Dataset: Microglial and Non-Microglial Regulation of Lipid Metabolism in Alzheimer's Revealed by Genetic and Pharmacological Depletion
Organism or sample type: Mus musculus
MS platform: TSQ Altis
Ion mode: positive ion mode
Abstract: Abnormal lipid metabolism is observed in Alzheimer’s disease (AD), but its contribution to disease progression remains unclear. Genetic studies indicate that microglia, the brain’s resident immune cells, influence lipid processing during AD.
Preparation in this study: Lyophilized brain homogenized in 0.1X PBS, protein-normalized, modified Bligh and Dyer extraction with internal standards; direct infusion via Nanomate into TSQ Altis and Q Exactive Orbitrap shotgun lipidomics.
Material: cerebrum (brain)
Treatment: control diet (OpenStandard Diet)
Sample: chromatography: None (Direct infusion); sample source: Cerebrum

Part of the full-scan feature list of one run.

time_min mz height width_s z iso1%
5.21 623.1 5.2e5 4 - -
5.21 830.6 4.0e5 258 - -
5.21 852.6 3.8e5 276 1 65
5.21 624.5 3.1e5 10 - -
5.21 954.1 2.6e5 34 1 85
5.21 952.3 2.5e5 16 - -
5.21 943.7 2.4e5 28 - -
5.21 918.6 2.3e5 266 - -
5.21 689.5 2.3e5 10 - -
5.21 910.5 2.3e5 260 - -
5.21 893.4 2.2e5 285 - -
5.22 758.0 4.1e5 5 - -
5.22 896.6 3.1e5 266 - -
5.22 635.1 2.3e5 47 - -
5.24 777.5 7.7e5 272 - -
5.24 900.6 4.7e5 19 - -
5.24 902.5 2.9e5 27 1 76
5.24 930.7 2.5e5 261 - -
5.24 874.6 2.4e5 36 - -
5.24 729.5 2.4e5 265 - -
5.24 915.4 2.3e5 6 - -
5.24 627.7 2.3e5 20 - -
5.24 646.5 2.2e5 261 - -
5.24 984.6 2.2e5 19 - -
5.25 777.8 4.9e5 5 - -
5.25 743.6 3.4e5 260 - -
5.25 601.4 3.2e5 47 - -
5.25 885.1 2.8e5 18 - -
5.25 829.9 2.7e5 12 - -
5.25 676.8 2.6e5 32 - -
5.25 872.8 2.4e5 10 - -
5.25 875.5 2.4e5 15 - -
5.25 974.1 2.4e5 27 - -
5.25 965.5 2.2e5 16 - -
5.26 718.9 3.2e5 11 - -
5.26 718.2 2.8e5 15 - -
5.26 705.6 2.4e5 257 - -
5.26 886.7 2.4e5 259 - -
5.26 969.6 2.3e5 6 - -
5.26 970.7 2.3e5 10 - -
5.28 747.7 3.9e5 18 - -
5.28 728.5 3.1e5 5 - -
5.28 950.7 2.8e5 29 - -
5.28 727.8 2.6e5 10 - -
5.28 950.1 2.4e5 11 - -
5.28 977.6 2.4e5 28 1 96
5.28 924.4 2.3e5 13 - -
5.29 653.2 3.7e5 13 - -
5.29 884.7 2.8e5 44 - -
5.29 721.2 2.7e5 11 - -
5.29 909.9 2.2e5 22 - -
5.30 648.2 2.6e5 17 - -
5.30 647.1 2.5e5 273 - -
5.30 901.2 2.3e5 10 - -
5.32 605.3 4.3e5 4 - -
5.32 843.6 3.2e5 66 - -
5.32 697.2 2.8e5 8 - -
5.32 691.2 2.8e5 273 - -
5.32 712.4 2.7e5 13 - -
5.32 998.4 2.5e5 30 - -
5.32 936.8 2.4e5 288 - -
5.32 881.9 2.4e5 13 - -
5.32 945.9 2.3e5 7 - -
5.32 859.4 2.3e5 8 - -
5.32 827.2 2.2e5 7 - -
5.33 748.5 4.3e5 266 1 77
5.33 600.4 3.5e5 7 - -
5.33 869.6 3.2e5 32 - -
5.33 827.6 3.2e5 22 - -
5.33 709.5 2.7e5 268 - -
5.33 641.1 2.5e5 18 - -
5.33 923.4 2.5e5 281 - -
5.33 891.2 2.4e5 274 1 87
5.33 639.8 2.2e5 19 - -
5.34 822.9 3.9e5 6 - -
5.34 751.0 3.3e5 6 - -
5.34 904.5 2.5e5 28 - -
5.34 654.5 2.5e5 280 - -
5.34 864.0 2.2e5 5 - -
5.36 631.6 8.0e5 6 1 54
5.36 826.5 3.2e5 297 - -
5.36 949.7 3.1e5 10 - -
5.36 633.4 2.7e5 26 - -
5.36 707.2 2.6e5 19 - -
5.36 643.2 2.5e5 10 - -
5.36 938.3 2.4e5 14 - -
5.36 665.3 2.4e5 12 - -
5.36 940.7 2.3e5 280 - -
5.36 647.6 2.3e5 33 - -
5.37 637.3 5.0e5 16 1 58
5.37 988.2 2.8e5 6 - -
5.37 894.6 2.5e5 275 - -
5.37 861.7 2.5e5 13 - -
5.37 948.9 2.3e5 23 - -
5.38 822.6 6.0e5 14 - -
5.38 710.1 3.2e5 4 - -
5.38 623.4 3.2e5 15 - -
5.38 622.4 2.7e5 45 - -
5.38 699.1 2.7e5 21 - -
5.38 745.9 2.5e5 8 - -
5.38 649.1 2.4e5 27 - -
5.38 931.2 2.4e5 22 - -
5.40 838.9 2.9e5 6 - -
5.40 924.6 2.9e5 16 - -
5.40 661.0 2.4e5 6 - -
5.40 659.4 2.3e5 23 - -
5.40 668.5 2.2e5 19 - -
5.41 688.0 2.6e5 17 - -
5.41 887.5 2.6e5 12 - -
5.41 716.6 2.5e5 271 - -
5.41 687.2 2.5e5 8 - -
5.41 876.7 2.3e5 278 - -
5.42 923.1 2.7e5 11 - -
5.42 864.5 2.6e5 278 - -
5.42 645.8 2.5e5 10 - -
5.42 934.9 2.5e5 23 - -
5.42 872.5 2.4e5 272 - -
5.44 724.0 6.9e5 6 - -
5.44 673.0 5.7e5 268 - -
5.44 631.0 2.7e5 16 - -
5.44 688.8 2.3e5 22 - -
5.45 629.4 4.1e5 22 - -
5.45 900.6 3.8e5 22 1 80
5.45 829.6 3.2e5 272 - -
5.45 907.2 2.7e5 19 - -
5.45 877.9 2.6e5 10 - -
5.45 903.8 2.3e5 11 - -
5.45 994.7 2.2e5 23 - -
5.46 873.0 3.5e5 8 1 60
5.46 624.4 3.2e5 18 - -
5.46 623.7 3.1e5 5 - -
5.46 728.2 2.4e5 16 - -
5.46 954.7 2.2e5 290 - -
5.48 862.5 2.9e5 273 - -
5.48 703.6 2.5e5 4 - -
5.48 888.2 2.5e5 14 - -
5.48 620.1 2.5e5 9 - -
5.48 946.2 2.3e5 10 - -
5.49 868.5 2.6e5 303 - -
5.50 747.3 5.1e5 30 - -
5.50 860.6 4.2e5 34 - -
5.50 653.5 3.6e5 18 - -
5.50 652.5 3.2e5 43 - -
5.50 898.4 2.5e5 20 - -
5.50 865.6 2.4e5 70 - -
5.50 654.2 2.4e5 14 - -
5.52 873.7 3.3e5 15 - -
5.52 708.2 2.8e5 13 - -
5.52 985.5 2.2e5 37 - -
5.53 746.6 5.5e5 32 - -
5.53 974.9 2.9e5 17 1 78
5.53 918.8 2.3e5 24 - -
5.54 687.4 2.8e5 12 - -
5.54 899.9 2.7e5 6 - -
5.54 719.7 2.5e5 15 - -
5.54 991.9 2.5e5 7 1 77
5.56 759.6 6.0e5 17 - -
5.56 777.6 5.9e5 67 - -
5.56 884.2 3.3e5 12 - -
5.56 892.7 2.3e5 281 - -
5.57 871.4 2.8e5 44 - -
5.57 700.0 2.7e5 11 - -
5.57 870.6 2.6e5 26 - -
5.57 870.1 2.4e5 281 - -
5.57 727.5 2.4e5 281 - -
5.57 666.9 2.3e5 22 - -
5.57 909.1 2.3e5 18 - -
5.57 619.5 2.3e5 14 - -
5.57 985.8 2.2e5 21 - -
5.58 621.0 2.8e5 25 - -
5.58 991.2 2.6e5 22 - -
5.58 701.5 2.6e5 30 - -
5.58 728.6 2.4e5 51 - -
5.58 906.8 2.4e5 6 - -
5.58 958.4 2.3e5 11 - -
5.60 912.8 2.8e5 19 - -
5.60 645.6 2.6e5 13 - -
5.60 664.1 2.4e5 33 - -
5.61 617.7 3.5e5 10 - -
5.61 883.4 2.6e5 57 - -
5.61 973.7 2.4e5 17 - -
5.61 982.9 2.3e5 8 - -
5.62 651.4 7.2e5 8 - -
5.62 886.4 2.4e5 22 - -
5.62 944.7 2.4e5 18 - -
5.62 895.4 2.3e5 4 - -
5.64 996.5 2.9e5 20 - -
5.64 999.4 2.6e5 25 - -
5.64 647.5 2.3e5 4 - -
5.64 917.3 2.2e5 20 - -
5.64 856.0 2.2e5 5 - -
5.65 846.0 2.5e5 19 1 86
5.65 615.1 2.3e5 16 - -
5.65 636.9 2.3e5 16 - -
5.66 690.7 3.3e5 35 - -
5.66 675.1 3.2e5 14 - -
5.66 878.7 2.6e5 105 - -
5.66 651.7 2.5e5 12 - -
5.68 824.6 3.9e5 47 - -
5.68 830.9 3.2e5 15 - -
